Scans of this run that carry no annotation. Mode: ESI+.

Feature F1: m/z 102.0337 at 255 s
Mass:
79.017,79.070,87.968,88.023,88.882,90.942,91.028,97.029,100.034
I:
70,2,6,100,5,2,11,37,10

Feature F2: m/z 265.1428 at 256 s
Mass:
148.973,165.124,171.038,183.053,190.056,197.041,197.083,205.092,209.116,210.107,211.115,225.137,245.140,247.094,249.186,257.165,259.093,265.142
I:
9,8,7,8,8,11,12,10,8,10,8,7,9,13,8,8,8,100

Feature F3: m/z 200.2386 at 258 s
Mass:
76.039,99.964,109.088,127.113,135.113,141.943,152.047,158.983,159.969,165.025,168.040,169.055,182.171,182.959,183.070,188.061,191.992,200.238
I:
7,6,6,8,9,7,7,7,11,7,11,8,8,8,7,8,7,100

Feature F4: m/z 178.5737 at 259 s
Mass:
97.992,123.018,137.035,137.959,139.032,146.058,149.057,154.019,158.060,162.037,165.053,167.064,168.066,170.061,171.030,176.071,177.013,177.072
I:
10,14,10,10,26,14,12,9,14,12,12,100,14,12,10,48,10,10

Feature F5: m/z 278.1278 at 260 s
Mass:
131.085,167.066,176.066,181.126,193.141,209.120,210.120,219.094,236.102,243.035,245.105,250.123,256.129,262.116,263.115,269.132,271.121,278.130
I:
12,8,8,8,8,10,18,8,14,8,9,8,9,19,21,8,16,100

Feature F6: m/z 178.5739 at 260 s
Mass:
109.021,118.970,119.026,126.965,130.032,133.002,133.036,140.048,149.057,150.024,151.035,158.055,159.038,159.076,167.065,169.164,172.975,176.070
I:
29,18,33,15,28,20,29,25,24,20,24,20,31,23,100,11,21,94

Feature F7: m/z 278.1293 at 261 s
Mass:
118.025,125.098,145.107,167.071,169.058,171.100,173.134,194.937,209.120,215.063,222.089,227.128,236.096,245.099,252.122,254.114,258.114,265.072
I:
36,35,33,38,38,40,39,38,43,44,35,40,100,81,33,47,44,65

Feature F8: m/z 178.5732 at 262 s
Mass:
87.045,97.100,112.017,116.973,119.960,143.954,155.006,156.111,157.074,166.059,167.066,171.041,176.070,176.929
I:
27,39,31,25,23,24,26,41,33,23,71,35,100,6

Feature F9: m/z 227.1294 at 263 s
Mass:
107.091,114.960,117.980,125.061,127.117,135.120,162.027,177.109,181.132,182.128,184.981,187.118,191.116,193.069,209.118,209.142,209.182,227.129
I:
29,28,29,29,29,30,28,44,36,26,30,100,26,33,29,27,33,85

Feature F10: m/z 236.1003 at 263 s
Mass:
97.106,102.097,105.027,121.028,125.101,135.076,145.047,154.996,155.066,178.978,190.108,205.046,209.041,227.060,227.109,229.853,233.096,236.103
I:
29,37,42,26,30,33,38,32,33,38,35,30,29,56,33,28,34,100

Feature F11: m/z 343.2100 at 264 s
Mass:
106.031,177.092,185.998,219.086,224.114,236.104,249.072,252.201,261.106,263.071,271.213,299.185,301.997,316.160,325.201,328.378,335.758,343.207
I:
44,44,46,40,47,45,60,41,43,43,40,47,42,46,43,43,73,100

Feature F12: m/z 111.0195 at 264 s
Mass:
79.018,87.002,87.976,88.023,90.908,91.024,96.012,97.028,98.006,98.958,99.001,99.015,99.896,100.010,100.028,104.944,106.039,109.023
I:
99,22,31,100,14,44,9,38,37,54,31,41,11,51,47,40,8,61

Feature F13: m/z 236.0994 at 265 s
Mass:
84.088,97.100,117.960,125.099,131.004,135.080,136.047,153.045,159.111,175.033,201.042,209.044,218.150,222.116,227.061,227.097,231.052,236.100
I:
30,31,23,31,24,27,23,22,30,25,23,30,22,26,100,26,36,93

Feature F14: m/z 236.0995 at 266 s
Mass:
154.961,160.051,167.040,170.068,171.950,178.123,179.076,184.083,193.002,194.041,195.071,201.163,203.073,211.017,213.095,214.107,227.053,236.100
I:
28,36,30,31,30,33,43,35,29,28,25,26,31,30,39,36,27,100

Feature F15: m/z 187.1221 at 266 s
Mass:
100.967,106.906,114.973,116.032,116.951,118.963,119.975,125.052,127.090,129.971,139.011,145.102,145.949,147.070,162.907,163.125,164.797,187.118
I:
32,26,20,25,26,19,20,13,23,25,31,27,17,29,25,32,20,100

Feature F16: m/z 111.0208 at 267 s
Mass:
79.022,88.004,88.027,88.078,90.958,97.032,99.013,100.014,101.005,106.014,109.017
I:
53,98,23,11,26,74,54,47,17,47,100

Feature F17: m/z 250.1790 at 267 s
Mass:
137.058,168.011,171.035,193.080,205.089,207.080,208.173,210.147,213.158,216.964,229.108,230.112,232.934
I:
75,50,63,79,71,66,84,59,94,73,60,100,59

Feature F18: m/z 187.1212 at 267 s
Mass:
102.969,117.967,119.983,126.989,141.138,141.959,144.027,145.126,145.957,147.988,155.105,160.064,163.107,163.969,164.062,176.093,181.967,187.124
I:
23,30,33,29,44,35,36,41,40,30,30,48,38,40,47,34,30,100

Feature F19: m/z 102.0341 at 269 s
Mass:
79.018,79.045,79.072,79.927,82.021,84.054,84.079,84.959,88.024,88.110,90.961,91.028,91.049,97.029,99.859,100.028,100.103
I:
100,7,3,2,7,5,5,5,95,2,3,18,2,43,2,6,3

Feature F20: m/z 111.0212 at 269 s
Mass:
79.015,88.023,90.009,90.969,91.026,97.029,99.013,100.014,100.036,100.877,109.017,111.019
I:
100,59,48,14,47,45,43,44,55,17,22,56

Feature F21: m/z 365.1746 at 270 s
Mass:
122.110,123.084,163.075,172.036,179.103,192.108,209.124,239.104,279.149,292.217,313.190,321.226,322.887,330.180,333.188,363.203,363.237,365.180
I:
53,50,55,50,60,56,58,54,60,51,54,48,50,52,50,94,63,100

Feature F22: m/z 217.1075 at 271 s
Mass:
106.906,107.046,125.103,126.027,126.967,128.989,132.001,137.987,159.114,171.134,174.078,177.989,178.010,189.031,191.116,199.133,209.107,217.104
I:
23,33,20,43,20,35,10,24,27,28,34,29,25,18,42,32,25,100

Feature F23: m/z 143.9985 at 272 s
Mass:
84.959,103.955,104.012,116.066,117.982,121.964,122.019,124.024,125.985,132.821,133.975
I:
100,68,61,56,46,95,48,9,43,7,45

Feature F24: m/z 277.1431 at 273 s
Mass:
95.026,138.041,159.126,167.107,172.052,193.052,193.969,199.108,209.127,213.921,236.043,237.093,251.077,253.011,253.984,259.135,270.126,277.140
I:
13,12,9,9,15,12,10,10,10,12,11,17,11,15,10,10,13,100

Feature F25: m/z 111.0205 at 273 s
Mass:
79.019,88.021,91.011,97.011,97.031,97.951,99.014,99.067,100.014,100.021,100.027,100.115,102.026,111.019
I:
43,42,35,50,100,58,48,30,82,64,60,13,36,32

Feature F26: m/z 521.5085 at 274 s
Mass:
124.084,125.095,130.137,135.931,139.113,149.094,205.118,205.155,237.115,288.095,359.190,365.144,398.173,451.494,476.285,476.798,506.820,519.326
I:
78,60,65,64,75,66,80,61,60,66,65,82,63,75,61,81,92,100

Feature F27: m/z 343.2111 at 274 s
Mass:
81.066,105.039,123.117,137.057,145.061,146.082,153.084,163.074,167.053,211.072,258.114,272.115,295.054,313.070,314.089,322.211,325.179,343.210
I:
3,3,3,3,4,3,3,4,3,3,3,3,3,3,3,3,3,100

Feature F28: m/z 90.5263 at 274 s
Mass:
79.018,79.088,88.022,88.069,88.885,89.022
I:
100,6,75,3,8,16

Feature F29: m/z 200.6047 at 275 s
Mass:
85.104,95.088,98.976,124.988,130.119,142.979,154.989,158.993,159.010,160.992,180.101,189.096,198.093,198.149
I:
47,51,48,54,39,46,41,35,45,62,51,100,54,11

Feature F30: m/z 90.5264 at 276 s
Mass:
79.018,79.042,88.008,88.024
I:
64,4,24,100

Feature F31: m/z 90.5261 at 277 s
Mass:
79.018,79.519,88.006,88.023,88.522,90.526
I:
100,20,30,67,27,34

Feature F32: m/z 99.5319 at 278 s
Mass:
79.019,80.936,82.113,88.006,90.916,97.027
I:
82,50,53,79,25,100

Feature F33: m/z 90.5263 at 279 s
Mass:
79.021,79.088,82.019,88.023
I:
35,10,16,100

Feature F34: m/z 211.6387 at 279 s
Mass:
84.959,95.084,143.999,144.059,149.058,151.074,157.974,167.099,172.152,189.099,191.132,191.215,193.058,195.143,199.077,200.075,200.129,209.133
I:
42,53,40,40,46,57,52,55,52,43,57,56,43,44,51,52,98,100

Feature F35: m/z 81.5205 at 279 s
Mass:
79.018,79.118,79.198
I:
100,39,20

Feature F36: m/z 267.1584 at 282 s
Mass:
99.047,99.079,125.092,141.124,143.112,149.063,177.045,185.889,199.060,207.060,213.115,223.176,229.069,234.117,249.104,251.203,265.144,267.159
I:
28,21,20,16,21,17,21,16,19,23,24,22,17,22,28,22,17,100

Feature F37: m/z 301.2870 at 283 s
Mass:
240.234,241.236,301.287
I:
100,15,57

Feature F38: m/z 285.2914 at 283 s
Mass:
103.121,109.102,121.063,123.119,153.060,181.195,183.182,209.047,225.062,227.073,238.130,240.038,240.200,240.233,241.235,243.227,245.115,285.294
I:
7,7,5,6,6,7,5,5,6,8,5,5,6,100,21,5,5,92

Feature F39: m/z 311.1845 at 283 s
Mass:
123.077,133.101,153.089,177.060,183.210,191.102,213.173,216.027,219.089,242.148,250.208,265.141,271.157,275.200,277.204,303.684,309.223,311.182
I:
23,19,16,19,17,24,18,23,15,21,18,20,16,25,16,20,23,100

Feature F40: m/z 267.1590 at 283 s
Mass:
93.069,96.088,107.084,132.040,161.989,179.015,197.175,222.000,223.206,235.072,236.126,241.205,245.050,248.112,249.142,251.008,254.076,267.159
I:
19,21,13,8,19,23,19,16,23,25,17,23,23,26,18,15,25,100

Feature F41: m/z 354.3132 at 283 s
Mass:
95.094,117.072,135.034,138.022,157.124,167.106,172.104,191.047,191.171,202.087,250.116,269.103,270.869,274.128,291.143,302.239,320.269,354.316
I:
58,46,47,46,49,87,47,53,53,50,46,59,46,51,46,90,100,91

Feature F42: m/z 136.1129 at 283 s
Mass:
75.004,116.002,117.960,118.963,122.087,125.984,136.113
I:
2,12,8,16,13,13,100

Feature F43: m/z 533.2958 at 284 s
Mass:
150.070,177.090,211.121,237.108,255.035,289.123,307.183,371.242,419.262,436.706,444.069,467.853,491.767,505.279,511.512,517.315,526.305,533.291
I:
13,12,14,13,14,12,12,21,11,13,12,16,12,13,12,12,14,100

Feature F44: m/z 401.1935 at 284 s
Mass:
125.095,183.027,219.080,227.073,240.223,247.148,269.087,296.345,301.075,342.120,345.094,355.082,358.079,367.128,373.091,384.176,388.112,401.196
I:
25,20,22,20,18,21,21,18,21,19,19,30,35,22,100,19,42,83

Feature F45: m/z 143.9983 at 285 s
Mass:
84.961,99.968,102.975,103.945,104.011,105.035,117.986,121.966,122.019,125.095,125.987,131.967
I:
78,34,63,34,91,42,37,100,90,36,65,48

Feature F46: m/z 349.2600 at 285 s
Mass:
85.027,109.102,110.971,145.049,151.096,165.165,167.908,177.090,178.074,198.087,230.010,265.106,285.170,291.119,301.137,302.184,305.984,331.139
I:
44,31,30,100,32,35,29,30,42,32,32,26,39,27,30,27,30,33

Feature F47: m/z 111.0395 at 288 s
Mass:
79.017,82.021,87.008,88.022,88.088,91.013,91.030,97.028,98.968,99.017,99.916,99.944,99.976,100.011,100.034,102.054,109.019
I:
82,28,33,74,8,33,24,100,28,38,12,15,6,95,33,21,34

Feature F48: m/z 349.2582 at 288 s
Mass:
85.031,91.042,105.058,123.057,127.045,138.046,145.049,155.105,158.968,165.091,167.071,191.108,244.109,275.239,305.316,311.214,326.138,347.184
I:
64,69,48,60,53,51,47,53,100,68,49,53,56,51,58,50,54,65

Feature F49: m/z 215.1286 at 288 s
Mass:
105.054,106.062,123.066,143.090,150.063,154.120,167.012,170.921,172.972,175.135,179.980,184.099,192.997,195.989,198.011,203.098,204.050,215.126
I:
100,11,13,10,11,13,15,10,13,18,12,13,11,9,9,14,19,13

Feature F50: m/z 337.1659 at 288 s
Mass:
101.059,114.843,133.984,142.936,148.119,167.107,241.007,241.127,258.101,267.134,269.008,277.141,292.237,296.129,335.120,335.166,335.291,337.164
I:
11,13,13,13,13,10,12,10,14,11,11,13,12,11,11,11,10,100

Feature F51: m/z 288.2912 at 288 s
Mass:
102.048,106.084,137.133,170.188,179.108,187.036,193.005,196.028,202.172,205.163,220.216,224.993,226.216,241.226,244.252,246.110,259.154,288.293
I:
24,21,21,24,23,18,20,23,29,18,28,23,24,28,21,24,33,100

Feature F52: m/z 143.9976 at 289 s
Mass:
97.995,102.962,103.959,104.009,117.956,120.056,121.967,122.017,122.037,124.033,125.986,127.034,129.063,132.067,133.977,143.999
I:
37,41,38,74,33,41,44,100,37,34,50,24,39,11,30,28

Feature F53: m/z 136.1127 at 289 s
Mass:
115.018,117.958,136.114
I:
10,6,100

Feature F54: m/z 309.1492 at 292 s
Mass:
113.033,119.083,131.047,137.061,157.069,161.073,162.066,165.139,186.081,189.091,191.135,207.084,219.068,231.118,255.104,279.142,291.190,309.148
I:
17,16,17,17,16,16,15,19,15,19,19,20,16,17,19,18,24,100

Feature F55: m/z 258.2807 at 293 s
Mass:
84.957,181.015,200.131,210.081,212.204,214.258,218.900,225.056,228.103,239.157,246.066,247.116,258.281
I:
10,10,12,5,16,10,9,15,8,12,11,18,100

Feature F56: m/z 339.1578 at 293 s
Mass:
99.118,107.081,109.027,109.100,119.085,133.048,195.084,197.125,230.106,232.934,292.976,297.916,300.129,317.662,322.238,337.108,337.156,339.159
I:
15,12,16,18,12,12,13,11,15,14,14,15,12,14,20,13,12,100

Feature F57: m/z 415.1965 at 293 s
Mass:
124.050,171.017,171.139,222.202,273.114,278.887,279.192,315.126,333.143,333.254,334.173,351.150,353.153,354.393,369.161,372.716,374.158,383.719
I:
23,25,29,28,24,23,26,54,100,23,24,95,33,24,73,27,23,31

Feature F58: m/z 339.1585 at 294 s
Mass:
142.931,153.092,167.107,192.950,195.087,212.114,213.039,225.131,234.998,245.046,252.097,263.161,297.109,318.141,325.869,337.106,337.203,339.158
I:
19,26,27,35,24,23,21,23,25,21,24,19,26,23,23,33,25,100

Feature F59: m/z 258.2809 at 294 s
Mass:
90.980,103.070,157.102,163.069,169.016,170.999,171.082,172.114,186.987,200.131,201.050,203.181,206.076,212.201,214.264,215.256,225.830,258.280
I:
21,17,17,24,18,19,15,27,20,23,14,13,18,20,19,23,16,100

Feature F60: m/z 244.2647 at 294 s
Mass:
91.052,97.100,110.100,111.082,181.047,183.037,183.174,191.088,193.066,205.120,213.112,222.086,225.146,227.253,228.109,234.108,242.284,244.265
I:
26,36,23,30,25,26,27,25,38,29,35,34,22,17,24,34,32,100

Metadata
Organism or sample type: Homo sapiens
Instrument: maXis
Study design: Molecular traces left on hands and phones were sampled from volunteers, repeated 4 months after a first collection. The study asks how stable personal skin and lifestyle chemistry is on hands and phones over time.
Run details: time: 4 months after first collection (Time2); extract: ethanol-water (1:1); method: maXis Impact, ESI positive; material: hand skin swab
Title: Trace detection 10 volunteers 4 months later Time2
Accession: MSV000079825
